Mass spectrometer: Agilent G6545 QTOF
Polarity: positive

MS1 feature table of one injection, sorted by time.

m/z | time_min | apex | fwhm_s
547.106 | 2.43 | 5.3e3 | 5
131.049 | 2.43 | 3.9e3 | 4
605.187 | 2.43 | 3.7e3 | 3
403.101 | 2.43 | 2.8e3 | 3
577.064 | 2.44 | 1.1e4 | 4
273.207 | 2.44 | 9.9e3 | 4
485.203 | 2.44 | 9.1e3 | 3
561.093 | 2.44 | 8.7e3 | 4
299.091 | 2.44 | 8.5e3 | 4
793.288 | 2.44 | 7.6e3 | 3
261.074 | 2.44 | 6.2e3 | 4
714.203 | 2.44 | 5.6e3 | 4
807.303 | 2.44 | 5.3e3 | 3
1021.329 | 2.44 | 4.6e3 | 3
508.275 | 2.44 | 4.5e3 | 4
823.298 | 2.44 | 3.3e3 | 3
545.406 | 2.44 | 3.1e3 | 4
845.283 | 2.44 | 3.1e3 | 3
463.144 | 2.44 | 2.8e3 | 3
279.208 | 2.45 | 1.2e4 | 4
505.152 | 2.45 | 9.8e3 | 4
580.088 | 2.45 | 7.1e3 | 4
586.192 | 2.45 | 6.6e3 | 5
300.064 | 2.45 | 5.8e3 | 6
899.258 | 2.45 | 5.1e3 | 3
258.047 | 2.45 | 5.0e3 | 3
132.004 | 2.45 | 4.6e3 | 206
702.206 | 2.45 | 4.0e3 | 10
106.992 | 2.45 | 4.0e3 | 169
253.152 | 2.45 | 3.9e3 | 5
991.227 | 2.45 | 3.1e3 | 2
704.217 | 2.45 | 3.0e3 | 3
500.199 | 2.46 | 1.2e4 | 4
376.233 | 2.46 | 5.3e3 | 3
337.069 | 2.46 | 5.1e3 | 4
288.217 | 2.46 | 3.9e3 | 3
266.034 | 2.46 | 2.8e3 | 4
107.049 | 2.47 | 1.7e4 | 6
648.301 | 2.47 | 1.5e4 | 4
283.060 | 2.47 | 5.9e3 | 6
415.114 | 2.47 | 5.2e3 | 3
737.225 | 2.47 | 4.8e3 | 3
313.249 | 2.47 | 4.8e3 | 3
590.223 | 2.47 | 1.5e4 | 3
317.067 | 2.47 | 7.2e3 | 6
238.050 | 2.47 | 7.1e3 | 3
663.153 | 2.47 | 6.7e3 | 4
257.081 | 2.47 | 5.7e3 | 9
137.023 | 2.47 | 5.5e3 | 4
229.086 | 2.47 | 4.2e3 | 4
1048.344 | 2.47 | 4.2e3 | 3
836.260 | 2.47 | 3.8e3 | 8
491.064 | 2.47 | 3.6e3 | 4
609.208 | 2.47 | 3.5e3 | 3
695.091 | 2.47 | 3.4e3 | 3
328.148 | 2.47 | 3.1e3 | 3
641.172 | 2.47 | 3.1e3 | 4
454.172 | 2.48 | 1.5e4 | 3
147.044 | 2.48 | 1.0e4 | 4
468.223 | 2.48 | 5.1e3 | 7
371.218 | 2.48 | 4.2e3 | 4
667.235 | 2.48 | 3.9e3 | 4
344.247 | 2.48 | 3.0e3 | 5
615.255 | 2.49 | 1.9e4 | 8
591.207 | 2.49 | 1.4e4 | 4
167.154 | 2.49 | 4.3e3 | 15
119.049 | 2.49 | 3.4e3 | 5
321.097 | 2.49 | 2.9e3 | 4
379.100 | 2.50 | 1.5e4 | 4
558.197 | 2.50 | 1.2e4 | 6
417.119 | 2.50 | 5.8e3 | 4
470.203 | 2.50 | 4.2e3 | 6
519.113 | 2.50 | 3.8e3 | 3
151.038 | 2.50 | 3.3e3 | 15
374.144 | 2.51 | 1.8e4 | 4
525.288 | 2.51 | 1.3e4 | 3
439.100 | 2.51 | 7.3e3 | 8
624.205 | 2.51 | 5.6e3 | 4
395.068 | 2.51 | 4.9e3 | 4
862.243 | 2.51 | 4.5e3 | 4
411.038 | 2.51 | 4.4e3 | 5
606.217 | 2.51 | 3.0e3 | 14
503.306 | 2.51 | 2.8e3 | 3
576.242 | 2.51 | 2.8e3 | 7
468.258 | 2.51 | 8.8e3 | 7
233.165 | 2.51 | 7.1e3 | 4
455.092 | 2.51 | 6.4e3 | 4
292.154 | 2.51 | 5.6e3 | 4
501.101 | 2.52 | 3.6e3 | 3
257.248 | 2.52 | 3.6e3 | 159
373.147 | 2.52 | 3.5e3 | 4
452.247 | 2.52 | 3.3e3 | 4
766.255 | 2.52 | 3.2e3 | 6
688.226 | 2.52 | 3.2e3 | 3
619.180 | 2.52 | 3.0e3 | 4
401.134 | 2.53 | 1.6e4 | 4
905.246 | 2.53 | 1.0e4 | 3
710.208 | 2.53 | 6.2e3 | 3
550.077 | 2.53 | 5.9e3 | 4
343.172 | 2.53 | 4.8e3 | 14
